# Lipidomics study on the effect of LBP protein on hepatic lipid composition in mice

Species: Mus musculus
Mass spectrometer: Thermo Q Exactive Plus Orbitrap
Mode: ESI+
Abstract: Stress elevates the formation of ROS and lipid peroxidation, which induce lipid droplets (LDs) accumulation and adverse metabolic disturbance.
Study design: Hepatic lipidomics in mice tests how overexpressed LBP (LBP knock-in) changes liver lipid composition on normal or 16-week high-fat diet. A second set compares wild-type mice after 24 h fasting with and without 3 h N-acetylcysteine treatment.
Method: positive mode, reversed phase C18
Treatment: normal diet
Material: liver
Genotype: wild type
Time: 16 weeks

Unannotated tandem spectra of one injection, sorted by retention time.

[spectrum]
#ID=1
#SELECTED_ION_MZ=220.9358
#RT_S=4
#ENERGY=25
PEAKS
• 90.9776 → 1000

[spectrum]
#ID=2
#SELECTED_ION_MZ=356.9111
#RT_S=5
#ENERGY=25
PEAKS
• 90.9775 → 762
• 95.0869 → 95
• 168.0329 → 89
• 220.9353 → 1000
• 247.0489 → 85
• 268.0328 → 84
• 288.9238 → 409
• 304.6972 → 84
• 311.2952 → 319

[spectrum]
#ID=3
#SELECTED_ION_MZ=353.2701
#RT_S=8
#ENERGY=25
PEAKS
• 81.0706 → 681
• 82.8811 → 322
• 90.9775 → 335
• 95.0863 → 512
• 97.1017 → 334
• 109.1021 → 451
• 115.0434 → 356
• 121.1028 → 318
• 123.1172 → 420
• 135.1178 → 385
• 168.0155 → 344
• 183.1389 → 325
• 248.2755 → 353
• 279.2325 → 687
• 306.9110 → 389
• 353.2685 → 1000

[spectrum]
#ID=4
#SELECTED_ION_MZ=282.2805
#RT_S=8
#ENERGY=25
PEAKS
• 83.0864 → 91
• 90.9774 → 182
• 95.0864 → 132
• 97.1022 → 168
• 100.0766 → 67
• 109.1020 → 139
• 111.0813 → 95
• 121.1020 → 77
• 123.1173 → 74
• 135.1175 → 101
• 149.1328 → 101
• 214.0076 → 117
• 227.8262 → 161
• 247.2422 → 139
• 264.1647 → 67
• 264.2015 → 102
• 265.2545 → 165
• 282.2797 → 1000

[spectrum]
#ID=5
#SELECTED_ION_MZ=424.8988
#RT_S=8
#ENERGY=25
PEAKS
• 90.9775 → 563
• 105.0579 → 60
• 126.9607 → 58
• 133.0866 → 63
• 164.9228 → 64
• 219.9007 → 58
• 220.9354 → 1000
• 220.9577 → 82
• 231.2437 → 86
• 239.1494 → 89
• 288.9228 → 724
• 321.0177 → 57
• 356.8511 → 172
• 374.8598 → 99

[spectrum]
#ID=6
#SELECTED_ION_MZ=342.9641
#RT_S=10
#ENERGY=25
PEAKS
• 81.0709 → 381
• 82.9455 → 381
• 95.0865 → 337
• 105.0344 → 462
• 129.0735 → 315
• 142.8394 → 312
• 163.0764 → 1000
• 300.2628 → 370

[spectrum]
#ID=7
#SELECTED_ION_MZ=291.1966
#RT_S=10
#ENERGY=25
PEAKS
• 90.9774 → 307
• 113.0307 → 114
• 119.0864 → 118
• 157.1211 → 108
• 164.9215 → 174
• 165.0922 → 150
• 179.1078 → 121
• 201.0649 → 108
• 222.9383 → 221
• 245.1906 → 267
• 263.2024 → 152
• 273.1857 → 268
• 291.1949 → 1000

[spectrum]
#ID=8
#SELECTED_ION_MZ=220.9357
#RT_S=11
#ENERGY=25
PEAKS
• 90.9776 → 1000

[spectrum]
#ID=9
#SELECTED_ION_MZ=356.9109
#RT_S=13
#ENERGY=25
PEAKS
• 90.9775 → 507
• 199.1108 → 50
• 220.9146 → 27
• 220.9354 → 1000
• 228.8237 → 51
• 228.8467 → 90
• 288.9236 → 391
• 311.2953 → 144

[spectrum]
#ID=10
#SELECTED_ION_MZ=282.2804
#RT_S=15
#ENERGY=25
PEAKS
• 81.0709 → 86
• 83.0864 → 140
• 90.9774 → 172
• 95.0864 → 140
• 97.1019 → 143
• 109.1019 → 89
• 110.9337 → 61
• 114.0920 → 55
• 135.1175 → 123
• 149.1328 → 67
• 169.0688 → 60
• 174.9849 → 59
• 214.0081 → 148
• 247.2428 → 145
• 265.2520 → 159
• 282.2797 → 1000

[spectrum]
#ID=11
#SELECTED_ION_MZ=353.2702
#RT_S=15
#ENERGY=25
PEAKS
• 80.9492 → 305
• 81.0707 → 532
• 83.0865 → 345
• 90.9775 → 646
• 95.0862 → 575
• 109.1020 → 551
• 121.1015 → 432
• 141.1281 → 335
• 256.8429 → 320
• 279.2320 → 656
• 300.9733 → 311
• 306.9097 → 470
• 353.2687 → 1000

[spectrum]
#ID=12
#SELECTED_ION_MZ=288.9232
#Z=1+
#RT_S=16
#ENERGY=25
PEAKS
• 90.9775 → 1000
• 220.9354 → 531

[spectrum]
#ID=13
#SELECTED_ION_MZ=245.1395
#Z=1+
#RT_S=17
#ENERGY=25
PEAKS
• 81.0711 → 134
• 83.0864 → 197
• 95.0859 → 141
• 97.1021 → 448
• 107.0864 → 166
• 109.1020 → 121
• 111.0811 → 176
• 125.0969 → 839
• 147.1178 → 158
• 171.1030 → 105
• 189.1131 → 988
• 227.1281 → 197
• 245.1380 → 1000

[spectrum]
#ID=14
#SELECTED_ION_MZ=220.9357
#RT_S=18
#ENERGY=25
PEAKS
• 90.9776 → 1000
• 203.1068 → 22

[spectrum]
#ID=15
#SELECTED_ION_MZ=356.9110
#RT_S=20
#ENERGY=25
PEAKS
• 90.9777 → 610
• 95.0860 → 75
• 102.0296 → 53
• 141.9101 → 49
• 220.9355 → 1000
• 227.0781 → 162
• 279.9209 → 54
• 288.9235 → 455
• 311.2952 → 216

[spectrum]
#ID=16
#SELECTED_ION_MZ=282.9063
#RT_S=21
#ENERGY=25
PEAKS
• 81.0708 → 352
• 83.0863 → 455
• 85.1018 → 392
• 89.0606 → 716
• 95.0861 → 828
• 97.1018 → 476
• 109.0653 → 332
• 109.1019 → 782
• 123.0821 → 311
• 123.1171 → 375
• 133.0862 → 352
• 135.1175 → 487
• 232.9293 → 485
• 247.1698 → 821
• 247.2420 → 533
• 250.9393 → 542
• 265.1793 → 853
• 265.2171 → 1000

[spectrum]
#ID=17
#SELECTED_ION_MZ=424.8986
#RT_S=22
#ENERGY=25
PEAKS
• 89.0606 → 72
• 90.9776 → 485
• 133.0864 → 78
• 144.8965 → 63
• 220.9356 → 1000
• 244.9019 → 76
• 288.9232 → 574
• 356.8508 → 212
• 374.8618 → 100

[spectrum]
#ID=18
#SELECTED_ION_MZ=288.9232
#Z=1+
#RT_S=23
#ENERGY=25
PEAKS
• 90.9776 → 1000
• 220.9354 → 537

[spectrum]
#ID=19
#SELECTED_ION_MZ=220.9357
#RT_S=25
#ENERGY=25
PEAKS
• 90.9776 → 1000

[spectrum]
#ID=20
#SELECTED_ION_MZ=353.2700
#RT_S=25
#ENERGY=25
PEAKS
• 81.0709 → 427
• 90.9776 → 524
• 95.0865 → 510
• 109.1021 → 439
• 121.1022 → 588
• 129.9750 → 267
• 135.1177 → 359
• 261.2214 → 294
• 279.2325 → 660
• 353.2690 → 1000

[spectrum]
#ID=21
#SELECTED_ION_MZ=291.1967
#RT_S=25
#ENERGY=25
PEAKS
• 90.9774 → 330
• 92.9820 → 149
• 94.0317 → 100
• 109.1023 → 126
• 164.9209 → 174
• 193.1232 → 136
• 222.9402 → 308
• 229.0067 → 230
• 245.1912 → 196
• 273.1861 → 314
• 291.1951 → 1000

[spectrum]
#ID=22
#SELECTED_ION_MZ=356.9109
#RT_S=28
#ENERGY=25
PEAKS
• 90.9775 → 527
• 95.0862 → 59
• 168.0313 → 47
• 173.8964 → 39
• 220.9356 → 1000
• 226.9539 → 50
• 229.0441 → 54
• 288.9225 → 448
• 311.2958 → 131

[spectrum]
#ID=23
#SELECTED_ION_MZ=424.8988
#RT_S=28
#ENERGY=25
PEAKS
• 89.0607 → 59
• 90.9774 → 469
• 103.0574 → 53
• 220.9355 → 1000
• 230.0036 → 62
• 239.1505 → 127
• 244.9019 → 78
• 288.9235 → 554
• 336.8476 → 65
• 356.8504 → 93
• 374.8596 → 110

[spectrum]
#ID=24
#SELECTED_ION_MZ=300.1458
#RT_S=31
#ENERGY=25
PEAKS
• 89.0604 → 42
• 107.8850 → 21
• 216.9525 → 39
• 234.9640 → 38
• 265.1811 → 29
• 300.1456 → 1000

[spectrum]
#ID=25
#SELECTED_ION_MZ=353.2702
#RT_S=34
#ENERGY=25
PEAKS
• 78.9707 → 215
• 81.0708 → 509
• 90.9775 → 292
• 95.0863 → 565
• 109.1021 → 357
• 121.1014 → 385
• 123.1171 → 322
• 135.1169 → 247
• 194.1519 → 246
• 219.9019 → 226
• 279.2331 → 461
• 306.9081 → 359
• 316.8192 → 264
• 353.2691 → 1000

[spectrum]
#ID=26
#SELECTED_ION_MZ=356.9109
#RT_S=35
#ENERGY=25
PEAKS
• 88.9369 → 49
• 90.9775 → 639
• 145.0782 → 59
• 189.0680 → 58
• 220.9355 → 1000
• 220.9581 → 81
• 227.0716 → 91
• 227.0957 → 89
• 288.9234 → 394
• 311.2961 → 154

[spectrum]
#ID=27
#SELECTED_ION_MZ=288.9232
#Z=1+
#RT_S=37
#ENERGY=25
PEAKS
• 90.9776 → 1000
• 220.9356 → 550

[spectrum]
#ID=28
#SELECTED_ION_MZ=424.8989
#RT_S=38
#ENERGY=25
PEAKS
• 89.0606 → 67
• 90.9775 → 579
• 164.9214 → 60
• 198.0300 → 61
• 220.9131 → 95
• 220.9354 → 1000
• 239.1497 → 67
• 288.9227 → 641
• 356.8500 → 128
• 374.8602 → 108

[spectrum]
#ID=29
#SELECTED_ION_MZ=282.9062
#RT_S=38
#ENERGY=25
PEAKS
• 81.0705 → 529
• 83.0863 → 437
• 85.0656 → 320
• 89.0603 → 643
• 93.0702 → 388
• 95.0861 → 657
• 97.0648 → 311
• 97.1018 → 500
• 109.1018 → 641
• 121.1018 → 383
• 133.0868 → 412
• 225.0146 → 335
• 227.2865 → 457
• 232.9288 → 894
• 247.1699 → 916
• 250.9395 → 606
• 265.1804 → 1000
• 265.2152 → 612

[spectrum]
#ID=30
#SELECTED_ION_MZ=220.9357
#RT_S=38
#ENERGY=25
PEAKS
• 90.9776 → 1000

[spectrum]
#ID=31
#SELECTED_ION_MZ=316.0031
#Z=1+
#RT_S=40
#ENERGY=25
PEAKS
• 89.4854 → 488
• 137.8847 → 620
• 191.7169 → 558
• 232.9287 → 1000

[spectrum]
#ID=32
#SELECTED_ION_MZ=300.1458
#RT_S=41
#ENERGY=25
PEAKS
• 76.0576 → 21
• 89.0606 → 31
• 107.9864 → 19
• 118.0125 → 22
• 161.9831 → 20
• 163.0823 → 20
• 234.9629 → 36
• 265.1810 → 39
• 265.2139 → 29
• 282.2429 → 23
• 300.1455 → 1000

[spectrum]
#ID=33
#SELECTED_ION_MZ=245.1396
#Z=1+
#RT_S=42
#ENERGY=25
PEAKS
• 75.0978 → 104
• 83.0866 → 241
• 86.9647 → 114
• 97.1022 → 466
• 110.9271 → 111
• 111.0446 → 125
• 113.9646 → 192
• 125.0613 → 98
• 125.0970 → 856
• 161.1331 → 121
• 171.1020 → 163
• 189.1134 → 906
• 227.1289 → 247
• 245.1382 → 1000

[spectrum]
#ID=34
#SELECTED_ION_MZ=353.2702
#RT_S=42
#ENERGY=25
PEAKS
• 81.0708 → 430
• 95.0863 → 570
• 107.0861 → 227
• 109.1021 → 400
• 110.9259 → 194
• 121.1027 → 330
• 123.1172 → 253
• 127.0201 → 214
• 135.1179 → 272
• 230.0305 → 250
• 279.2343 → 373
• 284.9057 → 253
• 306.9125 → 228
• 335.2976 → 220
• 353.2741 → 1000

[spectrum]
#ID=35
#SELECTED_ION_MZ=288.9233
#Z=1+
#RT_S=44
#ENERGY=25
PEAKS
• 90.9776 → 1000
• 220.9355 → 540

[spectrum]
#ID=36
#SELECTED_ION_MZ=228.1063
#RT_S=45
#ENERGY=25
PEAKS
• 87.0000 → 15
• 90.9774 → 31
• 91.9811 → 19
• 95.0864 → 36
• 97.1016 → 19
• 109.1019 → 26
• 167.2068 → 18
• 168.0342 → 17
• 168.9642 → 18
• 175.1492 → 44
• 186.0595 → 54
• 193.1594 → 22
• 211.0983 → 19
• 228.1060 → 1000

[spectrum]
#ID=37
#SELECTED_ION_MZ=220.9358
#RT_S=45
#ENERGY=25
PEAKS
• 90.9776 → 1000
• 175.1129 → 23
• 203.1077 → 21

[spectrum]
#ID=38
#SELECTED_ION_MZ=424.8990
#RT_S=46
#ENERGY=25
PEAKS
• 90.9402 → 59
• 90.9776 → 538
• 91.0505 → 65
• 111.9754 → 54
• 220.9355 → 1000
• 239.1491 → 118
• 288.9235 → 789
• 349.1237 → 61
• 356.8503 → 138
• 374.8623 → 111

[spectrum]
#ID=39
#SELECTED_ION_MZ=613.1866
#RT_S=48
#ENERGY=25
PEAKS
• 91.0586 → 464
• 116.0182 → 217
• 203.0896 → 240
• 210.1598 → 231
• 239.0955 → 372
• 262.9219 → 209
• 286.0111 → 218
• 287.0102 → 231
• 299.0631 → 325
• 300.0653 → 271
• 301.0621 → 231
• 313.2761 → 525
• 339.2928 → 414
• 355.0715 → 394
• 356.0719 → 830
• 357.0688 → 770
• 358.0676 → 1000
• 577.5212 → 838

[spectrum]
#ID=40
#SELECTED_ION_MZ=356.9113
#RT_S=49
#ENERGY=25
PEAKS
• 90.0820 → 52
• 90.9778 → 610
• 95.0866 → 66
• 220.9357 → 1000
• 288.9230 → 398
• 311.2954 → 156

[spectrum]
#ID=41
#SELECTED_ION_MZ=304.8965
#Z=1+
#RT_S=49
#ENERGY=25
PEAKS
• 90.9776 → 1000
• 164.9224 → 87
• 208.1574 → 60
• 229.8500 → 87
• 236.9086 → 88

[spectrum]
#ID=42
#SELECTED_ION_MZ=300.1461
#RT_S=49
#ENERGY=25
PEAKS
• 89.0607 → 27
• 133.0862 → 27
• 135.0930 → 19
• 144.8775 → 22
• 150.9903 → 21
• 234.9632 → 41
• 247.1714 → 22
• 265.1815 → 29
• 265.2166 → 26
• 300.1458 → 1000

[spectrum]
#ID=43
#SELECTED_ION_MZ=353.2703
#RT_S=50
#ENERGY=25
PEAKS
• 80.9489 → 252
• 81.0707 → 371
• 90.9779 → 635
• 95.0869 → 425
• 97.1026 → 471
• 109.1021 → 427
• 123.1174 → 361
• 144.8906 → 292
• 164.9214 → 260
• 169.1593 → 279
• 197.2072 → 308
• 204.1350 → 268
• 233.2294 → 444
• 261.2224 → 456
• 279.2326 → 441
• 317.3435 → 305
• 353.2690 → 1000

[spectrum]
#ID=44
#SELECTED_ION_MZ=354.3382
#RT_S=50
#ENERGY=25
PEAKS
• 84.8828 → 72
• 90.0921 → 114
• 90.9776 → 88
• 220.1958 → 96
• 258.8979 → 85
• 307.9171 → 111
• 309.2786 → 381
• 354.3375 → 1000

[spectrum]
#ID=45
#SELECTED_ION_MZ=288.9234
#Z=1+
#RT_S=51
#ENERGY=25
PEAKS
• 90.9776 → 1000
• 220.9103 → 22
• 220.9355 → 596

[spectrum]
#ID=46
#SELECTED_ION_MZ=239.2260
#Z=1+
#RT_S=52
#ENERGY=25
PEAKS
• 102.1286 → 1000

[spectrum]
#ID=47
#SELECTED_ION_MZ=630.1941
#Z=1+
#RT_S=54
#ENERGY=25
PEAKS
• 85.0294 → 113
• 126.0227 → 1000
• 127.0395 → 51
• 145.0501 → 203
• 163.0606 → 80
• 227.8136 → 28
• 288.0751 → 38
• 325.1132 → 39
• 515.7808 → 33
• 594.5152 → 25

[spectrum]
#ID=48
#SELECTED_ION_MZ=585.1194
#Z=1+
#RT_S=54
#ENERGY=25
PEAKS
• 89.0608 → 55
• 133.0867 → 38
• 227.8616 → 21
• 527.1602 → 1000

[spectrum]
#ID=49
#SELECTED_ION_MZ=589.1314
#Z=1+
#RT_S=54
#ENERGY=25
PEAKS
• 84.9121 → 118
• 261.0301 → 35
• 279.0394 → 58
• 345.0471 → 30
• 381.0715 → 102
• 423.0188 → 53
• 423.0826 → 1000
• 441.0906 → 146
• 453.1198 → 33
• 464.1096 → 64

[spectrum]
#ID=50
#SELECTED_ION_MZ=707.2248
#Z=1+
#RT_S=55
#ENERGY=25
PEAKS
• 201.9346 → 27
• 365.1068 → 1000

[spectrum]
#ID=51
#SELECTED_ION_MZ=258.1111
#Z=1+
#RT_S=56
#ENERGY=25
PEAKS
• 86.0974 → 23
• 104.1079 → 1000
• 125.0005 → 46
• 184.0742 → 56
• 258.1113 → 392

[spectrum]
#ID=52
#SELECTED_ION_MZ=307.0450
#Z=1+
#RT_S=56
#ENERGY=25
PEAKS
• 78.1081 → 19
• 175.0026 → 667
• 258.7350 → 16
• 307.0446 → 1000

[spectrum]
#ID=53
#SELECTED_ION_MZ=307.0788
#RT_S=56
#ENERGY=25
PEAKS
• 175.0026 → 1000
• 175.0228 → 104

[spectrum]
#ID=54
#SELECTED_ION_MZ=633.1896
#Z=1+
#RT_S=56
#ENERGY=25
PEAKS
• 159.0285 → 664
• 291.0711 → 1000
• 365.1070 → 297

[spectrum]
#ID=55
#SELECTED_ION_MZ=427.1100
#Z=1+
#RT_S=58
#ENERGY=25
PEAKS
• 84.9122 → 41
• 118.0870 → 64
• 136.0624 → 24
• 159.0284 → 1000
• 221.0201 → 23
• 279.0402 → 25
• 280.0926 → 54
• 291.0710 → 740

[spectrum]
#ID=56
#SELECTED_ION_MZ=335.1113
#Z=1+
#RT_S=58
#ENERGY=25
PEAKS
• 81.0712 → 143
• 144.0659 → 170
• 160.0321 → 186
• 185.9605 → 275
• 187.9580 → 558
• 213.0892 → 177
• 215.0735 → 186
• 227.9070 → 180
• 227.9296 → 336
• 243.0641 → 1000

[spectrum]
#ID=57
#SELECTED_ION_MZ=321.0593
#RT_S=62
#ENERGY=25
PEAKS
• 103.1237 → 44
• 119.9256 → 242
• 145.9544 → 38
• 219.1750 → 241
• 230.1692 → 37
• 303.2336 → 34
• 321.0594 → 1000

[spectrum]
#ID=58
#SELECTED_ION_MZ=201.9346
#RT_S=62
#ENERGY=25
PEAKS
• 84.9122 → 1000
• 121.1022 → 28
• 142.0870 → 53
• 142.1233 → 40
• 142.9928 → 135
• 143.0322 → 53
• 149.1334 → 30
• 157.1229 → 35
• 160.0765 → 116
• 167.0714 → 27
• 167.1072 → 25
• 167.1433 → 27
• 170.1182 → 66
• 176.0121 → 48
• 184.0983 → 58
• 184.1333 → 50
• 185.0817 → 97
• 201.9346 → 809

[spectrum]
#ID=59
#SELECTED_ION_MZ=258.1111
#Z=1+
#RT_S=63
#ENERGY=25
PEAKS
• 86.0973 → 30
• 104.1078 → 1000
• 125.0005 → 39
• 184.0741 → 59
• 258.1111 → 373

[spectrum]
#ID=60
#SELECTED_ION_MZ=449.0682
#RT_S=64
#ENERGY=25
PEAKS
• 104.1078 → 217
• 106.9519 → 78
• 112.8966 → 93
• 134.9828 → 66
• 162.9776 → 231
• 201.9345 → 133
• 221.0197 → 113
• 222.9951 → 192
• 236.9931 → 178
• 250.1795 → 53
• 263.0919 → 63
• 280.0931 → 267
• 283.0199 → 1000
• 296.0674 → 564
• 365.1067 → 511
• 381.0807 → 783

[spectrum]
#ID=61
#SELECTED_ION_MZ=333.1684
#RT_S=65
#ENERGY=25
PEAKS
• 159.0273 → 34
• 185.9597 → 89
• 207.0144 → 37
• 209.0300 → 20
• 282.1749 → 21
• 333.1672 → 1000

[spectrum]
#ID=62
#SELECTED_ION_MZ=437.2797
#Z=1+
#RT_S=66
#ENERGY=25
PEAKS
• 104.1076 → 137
• 107.1420 → 51
• 183.8469 → 42
• 210.0899 → 1000
• 223.7458 → 47
• 266.1518 → 703
• 280.0929 → 92
• 296.0662 → 192
• 437.2843 → 278

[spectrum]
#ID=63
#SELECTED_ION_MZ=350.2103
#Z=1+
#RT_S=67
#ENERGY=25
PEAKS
• 85.0432 → 82
• 171.1205 → 287
• 181.9613 → 95
• 191.1187 → 86
• 201.9342 → 77
• 280.9522 → 78
• 350.2137 → 1000

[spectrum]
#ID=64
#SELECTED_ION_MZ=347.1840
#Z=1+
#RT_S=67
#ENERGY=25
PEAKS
• 93.9128 → 31
• 150.9773 → 52
• 166.9518 → 149
• 214.9550 → 34
• 244.8700 → 30
• 312.1482 → 29
• 347.1828 → 1000

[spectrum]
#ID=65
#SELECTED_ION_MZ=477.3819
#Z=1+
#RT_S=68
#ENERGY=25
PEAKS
• 102.1286 → 1000

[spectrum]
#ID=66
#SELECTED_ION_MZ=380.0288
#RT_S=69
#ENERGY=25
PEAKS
• 104.1079 → 445
• 165.9683 → 91
• 201.9339 → 68
• 222.9906 → 84
• 236.9933 → 189
• 260.0534 → 109
• 296.0673 → 1000

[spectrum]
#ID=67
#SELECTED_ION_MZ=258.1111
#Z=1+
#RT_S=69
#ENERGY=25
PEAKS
• 86.0974 → 30
• 104.1079 → 1000
• 125.0006 → 42
• 184.0743 → 50
• 258.1112 → 371

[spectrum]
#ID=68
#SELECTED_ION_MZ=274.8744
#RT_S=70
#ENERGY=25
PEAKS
• 88.0767 → 111
• 106.0871 → 183
• 122.9253 → 1000
• 256.2646 → 237

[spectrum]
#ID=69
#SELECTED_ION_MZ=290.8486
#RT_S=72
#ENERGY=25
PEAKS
• 122.9253 → 1000
• 159.0286 → 585
• 169.0873 → 29
• 206.8876 → 63
• 207.0161 → 52
• 216.9284 → 32
• 222.9897 → 56
• 228.2336 → 50
• 273.1861 → 30

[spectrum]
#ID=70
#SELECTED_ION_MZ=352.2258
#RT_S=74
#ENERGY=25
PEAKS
• 227.0928 → 210
• 227.1178 → 143
• 249.1927 → 134
• 273.1493 → 102
• 352.2244 → 1000

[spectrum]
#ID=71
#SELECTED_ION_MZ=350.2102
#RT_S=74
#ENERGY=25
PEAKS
• 126.9776 → 81
• 147.1512 → 93
• 171.1207 → 321
• 181.9625 → 193
• 229.7939 → 113
• 299.0930 → 87
• 313.8004 → 94
• 338.1699 → 88
• 347.2111 → 104
• 350.2143 → 1000

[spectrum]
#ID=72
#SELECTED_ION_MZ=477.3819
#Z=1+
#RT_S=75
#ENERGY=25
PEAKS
• 102.1286 → 1000

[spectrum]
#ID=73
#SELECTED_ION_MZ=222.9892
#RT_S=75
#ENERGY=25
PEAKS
• 81.0707 → 43
• 89.0605 → 33
• 93.0708 → 39
• 95.0862 → 41
• 107.0863 → 38
• 109.0654 → 32
• 121.1018 → 33
• 135.0813 → 29
• 135.1172 → 36
• 149.0973 → 40
• 163.1127 → 30
• 177.1294 → 33
• 181.9042 → 29
• 197.9958 → 31
• 204.9784 → 48
• 205.1232 → 61
• 205.1600 → 39
• 222.9891 → 1000

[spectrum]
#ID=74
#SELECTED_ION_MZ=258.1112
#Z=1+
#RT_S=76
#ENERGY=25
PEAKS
• 86.0974 → 29
• 104.1078 → 1000
• 125.0007 → 43
• 184.0741 → 56
• 258.1113 → 397
